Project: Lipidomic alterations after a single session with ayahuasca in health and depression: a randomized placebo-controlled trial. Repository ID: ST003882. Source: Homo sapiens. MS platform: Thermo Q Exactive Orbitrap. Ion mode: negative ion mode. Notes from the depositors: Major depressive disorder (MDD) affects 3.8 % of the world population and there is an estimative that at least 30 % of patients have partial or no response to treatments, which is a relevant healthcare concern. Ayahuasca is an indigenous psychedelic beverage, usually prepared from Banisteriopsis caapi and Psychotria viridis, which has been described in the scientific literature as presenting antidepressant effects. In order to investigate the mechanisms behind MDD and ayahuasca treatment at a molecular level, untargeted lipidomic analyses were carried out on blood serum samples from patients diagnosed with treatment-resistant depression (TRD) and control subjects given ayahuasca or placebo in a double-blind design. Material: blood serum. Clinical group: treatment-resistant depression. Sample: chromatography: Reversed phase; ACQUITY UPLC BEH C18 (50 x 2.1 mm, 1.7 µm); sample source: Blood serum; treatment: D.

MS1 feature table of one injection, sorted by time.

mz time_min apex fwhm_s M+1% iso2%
367.2852 11.94 3.9e5 95 - -
229.1807 11.94 3.9e5 88 - -
343.2122 11.94 3.8e5 71 - -
379.1974 11.94 3.4e5 81 - -
355.1760 11.94 3.2e5 10 - -
357.1556 11.94 3.0e5 28 - -
302.9990 11.94 2.9e5 4 - -
137.0607 11.94 2.6e5 33 - -
197.0819 11.94 2.5e5 19 - -
313.2018 11.94 2.3e5 4 - -
315.1809 11.95 5.0e5 83 - -
433.2079 11.95 5.0e5 88 - -
327.2175 11.95 3.6e5 87 - -
385.1872 11.95 3.6e5 96 - -
447.2708 11.95 2.3e5 6 - -
353.0135 11.95 2.3e5 4 - -
361.0420 11.95 2.2e5 6 - -
818.5914 11.95 2.0e5 5 - -
212.1291 11.96 4.4e5 92 - -
341.2696 11.96 4.1e5 84 - -
269.1759 11.96 3.7e5 74 - -
297.1345 11.96 3.1e5 24 - -
233.1029 11.96 2.2e5 6 - -
194.9884 11.96 2.0e5 7 - -
365.2356 11.96 1.9e5 9 - -
313.2747 11.96 1.9e5 7 - -
227.1289 11.97 4.9e5 86 - -
389.2180 11.97 4.6e5 81 - -
508.2396 11.97 3.4e5 5 - -
413.3271 11.97 3.1e5 18 - -
353.3423 11.97 2.5e5 7 - -
403.1970 11.98 5.8e5 67 - -
172.1424 11.98 4.1e5 97 - -
668.6021 11.98 3.2e5 38 - -
321.1554 11.98 3.1e5 62 - -
329.1969 11.98 2.8e5 26 - -
267.2330 11.98 2.6e5 7 - -
400.9978 11.98 2.5e5 10 - -
371.2436 11.98 2.4e5 21 - -
464.0155 11.98 2.3e5 5 - -
186.0311 11.98 1.8e5 5 - -
325.3111 12.00 5.6e5 68 - -
243.1600 12.00 5.5e5 104 - -
447.2234 12.00 4.5e5 71 - -
417.3223 12.00 4.3e5 61 - -
153.0920 12.00 3.9e5 93 - -
125.0971 12.00 3.2e5 96 - -
439.3789 12.00 3.2e5 8 - -
489.1906 12.00 2.6e5 6 - -
684.5977 12.01 5.5e5 58 - -
507.4777 12.01 4.5e5 74 - -
461.2391 12.01 4.2e5 79 - -
561.3266 12.01 4.2e5 73 - -
287.1501 12.01 4.1e5 43 - -
313.1294 12.01 3.5e5 70 - -
311.2227 12.01 3.5e5 89 - -
108.9964 12.01 3.0e5 8 - -
427.3063 12.01 2.9e5 23 - -
387.2389 12.01 2.6e5 5 - -
209.0670 12.01 2.5e5 6 - -
282.2520 12.01 2.5e5 12 - -
437.1948 12.01 2.1e5 9 - -
389.1819 12.02 5.7e5 62 - -
473.2780 12.02 4.6e5 30 - -
215.1288 12.02 4.5e5 103 - -
229.1443 12.02 4.4e5 114 - -
199.1339 12.02 3.7e5 102 - -
355.1759 12.02 3.7e5 25 - -
301.2020 12.02 3.6e5 95 - -
419.2649 12.02 3.5e5 83 - -
195.1026 12.02 3.4e5 29 - -
202.0294 12.02 2.9e5 4 - -
213.0768 12.02 2.7e5 16 - -
165.0668 12.02 2.7e5 19 - -
285.1708 12.03 3.6e5 82 - -
197.9630 12.03 3.0e5 43 - -
383.3166 12.03 2.9e5 43 - -
111.0451 12.03 2.6e5 6 - -
425.3635 12.03 2.5e5 10 - -
380.1576 12.03 2.4e5 5 - -
167.0713 12.03 2.2e5 9 - -
411.3479 12.04 4.8e5 69 - -
311.1500 12.04 3.1e5 4 - -
413.2542 12.04 2.7e5 16 - -
369.1912 12.04 2.6e5 13 - -
359.2438 12.04 2.6e5 22 - -
279.1636 12.04 1.8e5 4 - -
415.2338 12.05 5.9e5 98 - -
367.3579 12.05 4.8e5 84 - -
475.2546 12.05 4.5e5 53 - -
173.1182 12.05 4.4e5 91 - -
375.2387 12.05 4.2e5 81 - -
403.2698 12.05 3.9e5 59 - -
382.3407 12.05 3.5e5 46 - -
385.2594 12.05 3.3e5 37 - -
159.9788 12.05 2.6e5 36 - -
419.2280 12.07 3.9e5 44 - -
271.1915 12.07 3.7e5 97 - -
200.1737 12.07 3.5e5 88 - -
523.2552 12.07 3.4e5 19 - -
283.1183 12.07 3.1e5 58 - -
187.0611 12.07 2.8e5 46 - -
485.3089 12.07 2.4e5 9 - -
135.0451 12.07 2.2e5 7 - -
391.2334 12.07 2.1e5 13 - -
436.1820 12.07 2.1e5 12 - -
359.2075 12.08 5.3e5 54 - -
329.2332 12.08 4.0e5 62 - -
213.1133 12.08 3.7e5 93 - -
217.0138 12.08 3.1e5 14 - -
173.0041 12.08 2.0e5 14 - -
459.2601 12.09 5.3e5 89 - -
357.2282 12.09 3.7e5 71 - -
113.9261 12.09 2.9e5 8 - -
353.3422 12.09 2.3e5 8 - -
509.4206 12.09 1.9e5 14 - -
370.3043 12.09 1.9e5 6 - -
285.2708 12.10 5.2e5 58 - -
271.1552 12.10 3.5e5 102 - -
287.9943 12.10 2.6e5 6 - -
299.2227 12.11 3.4e5 80 - -
321.1111 12.11 3.1e5 15 - -
413.3270 12.11 2.9e5 9 - -
208.0154 12.11 2.5e5 4 - -
451.3789 12.11 2.1e5 5 - -
245.1757 12.11 2.0e5 11 - -
401.1814 12.13 4.5e5 43 - -
473.2389 12.13 4.2e5 60 - -
341.1602 12.13 2.7e5 12 - -
447.2709 12.13 2.2e5 6 - -
489.2332 12.13 2.1e5 6 - -
302.9988 12.13 2.0e5 8 - -
170.9112 12.13 2.0e5 7 - -
515.2841 12.14 2.5e5 4 - -
508.2393 12.14 2.3e5 11 - -
185.1182 12.15 6.0e5 84 - -
347.1710 12.15 4.1e5 107 - -
257.1759 12.15 3.5e5 66 - -
345.2281 12.16 4.6e5 81 - -
519.1489 12.16 4.1e5 118 - -
536.2707 12.16 2.6e5 14 - -
515.3219 12.16 2.6e5 19 - -
381.1681 12.16 2.6e5 8 - -
371.2800 12.16 2.2e5 4 - -
353.2155 12.16 2.1e5 6 - -
301.0106 12.16 1.9e5 9 - -
453.3948 12.17 4.5e5 76 - -
457.2446 12.17 4.1e5 73 - -
261.1344 12.17 4.1e5 55 - -
429.2127 12.17 4.1e5 96 - -
517.3010 12.17 4.0e5 95 - -
159.1025 12.17 3.5e5 81 - -
139.0764 12.17 3.4e5 71 - -
255.1603 12.17 3.1e5 31 - -
281.1741 12.17 3.0e5 6 - -
377.1817 12.17 2.7e5 24 - -
427.3062 12.17 2.4e5 9 - -
166.0873 12.17 1.8e5 9 - -
227.1653 12.19 5.8e5 98 - -
413.2208 12.19 5.8e5 107 - -
381.2623 12.19 5.3e5 97 - -
294.1793 12.19 4.4e5 78 - -
417.2493 12.19 4.2e5 97 - -
317.1240 12.19 3.0e5 18 - -
203.0925 12.19 2.7e5 10 - -
298.2832 12.19 2.5e5 8 - -
392.1562 12.19 2.4e5 9 - -
399.2749 12.20 3.1e5 21 - -
117.0557 12.20 2.8e5 14 - -
141.0113 12.20 2.8e5 22 - -
459.2957 12.20 2.3e5 6 - -
145.0869 12.20 2.2e5 6 - -
287.0446 12.20 2.2e5 9 - -
150.0018 12.20 2.2e5 13 - -
525.2471 12.20 2.2e5 7 - -
151.0400 12.21 3.7e5 81 - -
214.1531 12.21 3.2e5 85 - -
387.2753 12.21 2.8e5 16 - -
211.0975 12.21 2.7e5 21 - -
455.2651 12.21 2.5e5 6 - -
277.1293 12.21 2.4e5 6 - -
325.1417 12.21 2.4e5 4 - -
267.2329 12.21 2.3e5 11 - -
489.1906 12.21 2.2e5 7 - -
461.3117 12.21 2.1e5 9 - -
301.1655 12.22 5.8e5 91 - -
226.1449 12.22 5.2e5 78 - -
305.1606 12.22 4.6e5 85 - -
187.1339 12.22 3.6e5 122 - -
347.2075 12.22 3.0e5 29 - -
495.4417 12.22 2.8e5 30 - -
209.9490 12.22 2.7e5 6 - -
494.2240 12.22 2.5e5 29 - -
517.2643 12.22 2.3e5 11 - -
337.1421 12.22 2.3e5 17 - -
317.1967 12.23 5.9e5 76 - -
215.1652 12.23 4.1e5 110 - -
315.2538 12.23 3.1e5 41 - -
178.1237 12.23 2.9e5 64 - -
445.2076 12.23 2.8e5 76 - -
509.2520 12.23 2.5e5 15 - -
325.1658 12.23 2.3e5 7 - -
358.9617 12.23 2.2e5 8 - -
169.0506 12.23 2.1e5 6 - -
443.2285 12.25 2.9e5 81 - -
351.2517 12.25 2.9e5 29 - -
341.2060 12.25 2.6e5 16 - -
131.0712 12.25 2.5e5 6 - -
280.9786 12.25 2.4e5 9 - -
329.1969 12.25 2.4e5 16 - -
203.0297 12.26 2.6e5 6 - -
209.0670 12.26 2.5e5 13 - -
397.1994 12.26 2.3e5 10 - -
351.1575 12.26 2.1e5 9 - -
255.1238 12.27 5.2e5 101 - -
225.1134 12.27 4.9e5 88 - -
459.3271 12.27 4.0e5 86 - -
241.1808 12.27 3.7e5 81 - -
501.2698 12.27 3.1e5 16 - -
217.0136 12.27 2.9e5 4 - -
135.0451 12.27 2.8e5 22 - -
128.0353 12.27 1.8e5 6 - -
201.0768 12.28 5.9e5 105 - -
242.1761 12.28 5.8e5 109 - -
287.9942 12.28 3.3e5 35 - -
422.3018 12.28 3.2e5 43 - -
187.0097 12.28 3.2e5 50 - -
509.3534 12.28 3.1e5 36 - -
475.2903 12.28 2.9e5 20 - -
279.1634 12.28 2.9e5 6 - -
489.2702 12.29 5.0e5 46 - -
377.2180 12.29 2.8e5 56 - -
241.0709 12.29 2.8e5 7 - -
360.0166 12.29 2.5e5 15 - -
439.3791 12.29 2.3e5 10 - -
275.1501 12.31 5.7e5 93 - -
323.2205 12.31 5.0e5 80 - -
423.1790 12.31 4.5e5 86 - -
309.2050 12.31 3.9e5 93 - -
319.1397 12.31 3.0e5 51 - -
467.3737 12.31 2.7e5 15 - -
343.1396 12.31 2.3e5 4 - -
153.0225 12.31 2.1e5 4 - -
383.2802 12.32 4.4e5 72 - -
313.2384 12.32 4.3e5 66 - -
297.1703 12.32 2.7e5 14 - -
217.0137 12.33 2.9e5 8 - -
467.2051 12.33 2.8e5 19 - -
243.1963 12.33 2.4e5 43 - -
293.0799 12.33 2.4e5 6 - -
111.0451 12.33 2.3e5 6 - -
353.2696 12.33 2.0e5 11 - -
253.1071 12.34 3.3e5 16 - -
198.1135 12.34 3.3e5 65 - -
320.1096 12.34 3.0e5 41 - -
353.1731 12.34 2.9e5 20 - -
424.3876 12.34 2.5e5 6 - -
233.1029 12.34 2.5e5 22 - -
591.5716 12.34 2.3e5 21 - -
397.2445 12.34 2.1e5 8 - -
327.1905 12.35 4.2e5 94 - -
357.1557 12.35 2.8e5 26 - -
621.0005 12.35 2.5e5 8 - -
149.0607 12.35 2.4e5 8 - -
483.1732 12.35 2.4e5 18 - -
475.1746 12.35 2.3e5 9 - -
413.2541 12.35 2.3e5 6 - -
411.3114 12.35 2.1e5 4 - -
437.1947 12.35 2.1e5 10 - -
491.2490 12.35 1.9e5 6 - -
343.1760 12.37 5.6e5 57 - -
213.0154 12.37 3.6e5 93 - -
668.6016 12.37 2.7e5 9 - -
172.9577 12.37 2.5e5 6 - -
371.2799 12.37 2.5e5 25 - -
343.2488 12.37 2.4e5 4 - -
397.2237 12.37 2.3e5 6 - -
245.1758 12.37 2.1e5 6 - -
297.2073 12.38 2.3e5 6 - -
848.5403 12.38 2.2e5 9 - -
126.9049 12.38 2.2e5 5 - -
236.9712 12.38 2.0e5 4 - -
183.1025 12.39 3.9e5 124 - -
257.2396 12.39 2.7e5 11 - -
145.0870 12.39 2.5e5 7 - -
425.1946 12.39 2.4e5 20 - -
170.9112 12.39 2.1e5 5 - -
355.3216 12.39 1.9e5 4 - -
203.0299 12.40 2.3e5 5 - -
257.1031 12.41 5.3e5 133 - -
447.2706 12.41 2.5e5 4 - -
495.2248 12.41 2.5e5 6 - -
313.2748 12.41 2.4e5 19 - -
267.2330 12.41 2.2e5 7 - -
484.3119 12.41 2.1e5 14 - -
325.2746 12.41 1.9e5 8 - -
305.1757 12.42 3.8e5 105 - -
392.1561 12.42 2.2e5 9 - -
395.1661 12.42 2.0e5 8 - -
330.1642 12.42 1.8e5 4 - -
333.1918 12.44 3.9e5 83 - -
282.2521 12.44 3.6e5 28 - -
325.2006 12.44 3.6e5 85 - -
171.0662 12.44 3.3e5 106 - -
169.0506 12.44 3.0e5 16 - -
353.1989 12.44 2.9e5 5 - -
231.1237 12.44 2.7e5 58 - -
547.3115 12.44 2.7e5 8 - -
424.1797 12.44 2.3e5 6 - -
377.1818 12.44 2.1e5 9 - -
301.1293 12.45 4.4e5 82 - -
270.2520 12.45 4.3e5 71 - -
457.2806 12.45 3.6e5 91 - -
425.2757 12.45 2.8e5 34 - -
208.0154 12.45 2.7e5 20 - -
302.9987 12.45 2.5e5 13 - -
431.2646 12.45 2.4e5 11 - -
141.0920 12.45 2.1e5 9 - -
309.1735 12.46 4.2e5 107 - -
110.9757 12.46 2.8e5 36 - -
117.9191 12.46 2.7e5 13 - -
137.0607 12.46 2.5e5 22 - -
236.1053 12.46 2.2e5 14 - -
383.3531 12.46 2.0e5 4 - -
473.2811 12.47 4.3e5 30 - -
341.3059 12.47 2.4e5 11 - -
406.2710 12.47 2.4e5 8 - -
443.0450 12.47 2.4e5 17 - -
291.1449 12.47 2.2e5 8 - -
258.9840 12.47 2.1e5 5 - -
339.1575 12.47 1.9e5 5 - -
369.1912 12.49 2.3e5 4 - -
352.2128 12.49 2.2e5 12 - -
129.0306 12.49 2.2e5 9 - -
293.0801 12.49 2.0e5 9 - -
297.1345 12.50 3.2e5 16 - -
361.0423 12.50 2.8e5 13 - -
227.0924 12.51 4.6e5 113 - -
353.2155 12.51 2.2e5 19 - -
351.2517 12.51 2.2e5 5 - -
339.1215 12.51 2.1e5 5 - -
214.1086 12.51 2.1e5 14 - -
383.2439 12.51 2.1e5 8 - -
257.0517 12.51 2.1e5 11 - -
319.1761 12.52 3.5e5 103 - -
340.2937 12.52 3.1e5 84 - -
459.2235 12.52 2.9e5 4 - -
341.1605 12.52 2.9e5 6 - -
377.9665 12.52 2.5e5 4 - -
343.2487 12.52 1.9e5 9 - -
303.1813 12.53 4.7e5 97 - -
523.2554 12.53 2.2e5 16 - -
514.3043 12.53 2.2e5 4 - -
387.2752 12.53 2.1e5 5 - -
399.2750 12.53 2.0e5 5 - -
422.2047 12.53 1.6e5 4 - -
394.1734 12.54 4.0e5 106 - -
431.1918 12.54 2.6e5 9 - -
387.2387 12.54 2.5e5 25 - -
227.0536 12.56 3.4e5 54 - -
409.4048 12.56 2.9e5 9 - -
409.3319 12.56 2.6e5 11 - -
397.2444 12.56 2.2e5 9 - -
313.2018 12.56 2.0e5 7 - -
661.5480 12.57 4.5e5 105 - -
257.2122 12.57 4.2e5 103 - -
338.2394 12.57 4.1e5 85 - -
337.2053 12.57 3.1e5 11 - -
427.2337 12.57 2.8e5 13 - -
383.3164 12.57 2.7e5 17 - -
233.1030 12.57 2.4e5 7 - -
359.2437 12.57 2.3e5 24 - -
501.2701 12.57 2.2e5 10 - -
201.1496 12.57 1.8e5 11 - -
382.3409 12.57 1.7e5 6 - -
266.1513 12.58 4.2e5 21 - -
245.1393 12.58 3.5e5 115 - -
197.0819 12.58 2.2e5 16 - -
508.2398 12.58 2.2e5 14 - -
397.1994 12.58 2.1e5 6 - -
309.1532 12.58 2.0e5 4 - -
419.2397 12.58 1.9e5 8 - -
495.4415 12.59 3.0e5 16 - -
217.0138 12.59 2.7e5 5 - -
469.1575 12.59 2.3e5 28 - -
315.2539 12.59 2.3e5 9 - -
397.2239 12.59 2.2e5 9 - -
413.3268 12.59 1.9e5 6 - -
413.2543 12.59 1.9e5 8 - -
155.1077 12.60 4.0e5 110 - -
267.1238 12.60 2.9e5 21 - -
361.0119 12.62 3.5e5 16 - -
125.0607 12.62 2.4e5 6 - -
195.1026 12.62 2.4e5 21 - -
355.1759 12.62 2.3e5 20 - -
156.9809 12.63 5.5e5 66 - -
132.9234 12.63 4.1e5 54 - -
149.0607 12.63 3.0e5 16 - -
403.2698 12.63 3.0e5 19 - -
523.0206 12.63 2.6e5 24 - -
